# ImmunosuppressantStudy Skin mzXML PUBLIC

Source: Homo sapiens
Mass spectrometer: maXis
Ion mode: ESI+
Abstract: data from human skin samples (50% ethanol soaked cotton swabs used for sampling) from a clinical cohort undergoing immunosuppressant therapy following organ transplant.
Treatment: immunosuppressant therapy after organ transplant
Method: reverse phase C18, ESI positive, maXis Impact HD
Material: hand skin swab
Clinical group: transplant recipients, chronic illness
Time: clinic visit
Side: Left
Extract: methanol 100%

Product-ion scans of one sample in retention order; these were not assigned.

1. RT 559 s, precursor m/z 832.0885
#M/Z	I(rel)
133.0867	5
177.1122	6
283.2629	94
284.2657	25
311.2939	100
312.2972	25
313.2997	5
377.2136	6
829.5822	5
832.0878	7

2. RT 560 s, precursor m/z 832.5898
#M/Z	I(rel)
133.0857	6
177.1119	7
283.2625	100
284.2656	26
311.2935	98
312.2965	27
377.2129	4
829.6744	4
832.5889	6

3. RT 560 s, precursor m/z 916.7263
#M/Z	I(rel)
89.0608	62
115.0764	50
117.0916	52
133.0864	92
157.1227	51
175.1331	62
177.1120	70
233.1740	76
313.1987	50
389.2451	54
409.2692	73
438.7873	52
447.2894	71
467.3095	77
467.8022	48
525.3493	60
612.4120	90
641.4222	47
699.4732	48
737.4938	52
834.5611	61
835.5678	48
853.5858	70
911.6177	48
912.6260	50
913.6640	55
914.6840	50
916.7150	100

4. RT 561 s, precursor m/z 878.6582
#M/Z	I(rel)
115.0786	2
117.0910	3
133.0879	6
177.1125	3
186.1243	2
232.1233	2
251.1249	1
283.1708	2
283.2593	5
311.2944	6
312.2939	2
445.2758	2
447.2397	1
467.3001	3
496.3311	2
524.3463	1
554.3740	1
563.3765	2
569.3123	2
583.4034	2
621.4095	2
670.4581	2
795.5381	2
874.7091	2
875.5967	2
875.6696	2
876.6188	2
878.6591	100

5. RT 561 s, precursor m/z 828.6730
#M/Z	I(rel)
89.0604	9
117.0921	5
133.0861	27
134.0892	5
177.1121	22
221.1366	7
283.2618	96
284.2650	18
311.2930	100
312.2964	21
397.4011	7
421.2367	4
811.6419	8
812.6503	4
828.6710	18

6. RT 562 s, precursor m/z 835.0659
#M/Z	I(rel)
283.2617	100
284.2641	21
285.2696	5
311.2924	86
312.2964	21
313.3021	5
333.1873	5
377.2133	7
421.2400	4
831.5955	5
832.0767	6
832.5916	12
833.0936	4
835.0652	85

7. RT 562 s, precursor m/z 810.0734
#M/Z	I(rel)
283.2617	100
284.2639	24
311.2929	95
312.2957	23
810.0735	5

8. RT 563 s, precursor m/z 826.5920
#M/Z	I(rel)
89.0614	5
97.1000	5
117.0906	7
133.0854	28
134.0880	4
167.1040	6
177.1125	16
185.1497	4
221.1350	5
239.2406	4
279.1595	4
283.1814	5
283.2624	100
284.2670	11
311.2949	96
312.2981	17
327.2882	5
397.4057	6
569.3407	4
811.6522	6
812.6591	5
822.5717	6
823.0965	4
823.5595	7
824.3318	6
824.6589	15
824.9918	6
826.5916	8

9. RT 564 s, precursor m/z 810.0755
#M/Z	I(rel)
283.2629	100
284.2659	19
311.2939	98
312.2975	23
810.0751	4

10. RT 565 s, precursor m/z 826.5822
#M/Z	I(rel)
95.0876	6
109.1061	5
133.0867	6
135.0862	5
177.1167	9
185.1518	7
189.0993	6
215.1547	5
255.2334	6
275.2111	6
283.2635	75
284.2701	14
311.2947	100
312.2939	9
320.1873	5
431.2320	7
569.3438	6
570.3475	6
650.3754	6
822.5461	9
822.5963	7
822.8936	7
823.2324	6
823.5571	12
823.9903	9
824.3323	11
824.6030	11
824.6630	7

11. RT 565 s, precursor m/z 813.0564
#M/Z	I(rel)
283.2633	100
284.2665	27
311.2942	98
312.2968	26
333.1877	4
377.2150	6
810.5684	7
813.0557	95

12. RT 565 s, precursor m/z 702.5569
#M/Z	I(rel)
283.2657	1
309.2787	2
311.2940	1
319.1965	1
347.2223	2
348.2210	1
361.1938	1
361.2368	1
363.2108	2
387.2200	1
411.3661	1
417.2264	1
447.2703	2
448.2783	2
699.4721	2
700.5067	1
700.5455	1
700.7797	1
702.5562	100

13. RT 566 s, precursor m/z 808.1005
#M/Z	I(rel)
283.2630	100
284.2659	22
311.2942	100
312.2981	27

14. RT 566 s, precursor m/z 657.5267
#M/Z	I(rel)
133.0863	1
345.2032	1
347.2152	1
359.2186	1
375.2483	1
655.4967	1
657.5270	100

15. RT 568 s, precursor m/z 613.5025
#M/Z	I(rel)
108.0820	1
143.0896	1
177.1131	1
237.1114	1
266.8939	1
275.1587	1
299.1649	1
315.1579	1
317.1785	1
327.1914	1
329.2029	1
330.2251	1
331.1909	1
403.3341	1
611.4786	1
611.8969	1
613.5023	100

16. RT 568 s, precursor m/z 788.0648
#M/Z	I(rel)
283.2632	65
284.2664	13
311.2949	64
312.2977	15
785.5504	94
786.0524	100
786.5534	48
788.0639	4

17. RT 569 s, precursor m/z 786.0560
#M/Z	I(rel)
115.1118	3
117.0918	2
173.1536	9
185.1347	2
214.1546	3
231.1957	3
283.2633	43
284.2675	6
311.2943	41
312.2981	8
369.2637	2
371.2414	2
429.2832	2
783.5485	2
786.0523	100

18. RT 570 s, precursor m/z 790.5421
#M/Z	I(rel)
109.1050	1
133.0853	1
283.2628	29
284.2652	5
309.2807	2
311.2938	25
312.2985	7
313.2968	1
333.1923	1
421.2417	1
422.2527	2
485.3123	1
491.3350	1
504.2751	1
623.4739	2
786.0520	2
786.5519	17
787.0543	15
787.5610	9
788.0591	4
788.5671	6
790.5424	100

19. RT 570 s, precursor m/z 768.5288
#M/Z	I(rel)
117.0922	1
133.0848	1
173.1572	1
175.1306	1
231.1993	1
233.0747	1
281.2469	1
283.2632	19
284.2663	5
311.2944	19
312.2989	5
313.3020	1
327.2814	1
333.1925	2
377.2190	2
421.2423	1
443.2564	1
485.2983	1
486.2949	1
515.3322	1
765.5564	1
765.5975	2
766.5511	3
766.6040	2
768.5283	100

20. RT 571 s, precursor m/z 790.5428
#M/Z	I(rel)
109.1023	4
283.2641	94
284.2665	21
285.2658	10
311.2951	100
312.2971	31
313.2985	4
333.1885	5
353.2330	5
377.2146	5
419.2293	5
421.2367	6
786.0533	10
786.5535	43
787.0529	45
787.5573	36
788.0610	11
788.5634	15
790.5414	91

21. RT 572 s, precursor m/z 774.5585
#M/Z	I(rel)
97.0668	16
115.1120	62
117.0925	37
173.1541	100
174.1593	18
175.1312	15
231.1949	22
234.1798	19
283.2618	58
284.2746	17
311.2920	71
335.2889	12
369.2629	13
371.2399	17
401.2290	12
429.2778	15
431.2731	14
445.3177	15
486.3395	18
487.3104	18
515.3347	25
517.3519	14
746.5230	12
770.5394	14
771.5698	37
772.0492	17
772.5504	20
774.5643	30

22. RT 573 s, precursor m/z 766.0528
#M/Z	I(rel)
283.2642	100
284.2670	21
311.2955	94
312.2986	23

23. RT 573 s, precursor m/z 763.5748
#M/Z	I(rel)
283.2642	100
284.2667	16
311.2953	87
312.2975	18

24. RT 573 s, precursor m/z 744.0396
#M/Z	I(rel)
283.2639	94
284.2672	21
311.2951	100
312.2985	20

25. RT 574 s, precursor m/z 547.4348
#M/Z	I(rel)
217.1168	4
261.1494	5
263.1619	100
264.1664	17
547.4332	21

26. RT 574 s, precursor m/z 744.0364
#M/Z	I(rel)
283.2629	97
284.2660	21
311.2938	100
312.2971	21

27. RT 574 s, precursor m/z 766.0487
#M/Z	I(rel)
133.0855	5
283.2628	95
284.2656	18
311.2937	100
312.2974	23
763.8618	5

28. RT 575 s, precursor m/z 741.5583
#M/Z	I(rel)
283.2628	100
284.2658	18
311.2941	99
312.2975	17

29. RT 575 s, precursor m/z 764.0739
#M/Z	I(rel)
283.2625	100
284.2656	15
311.2938	95
312.2952	21
761.5710	4

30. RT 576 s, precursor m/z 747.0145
#M/Z	I(rel)
283.2620	75
284.2656	16
285.2680	3
311.2933	74
312.2967	18
377.2137	5
421.2383	4
747.0140	100
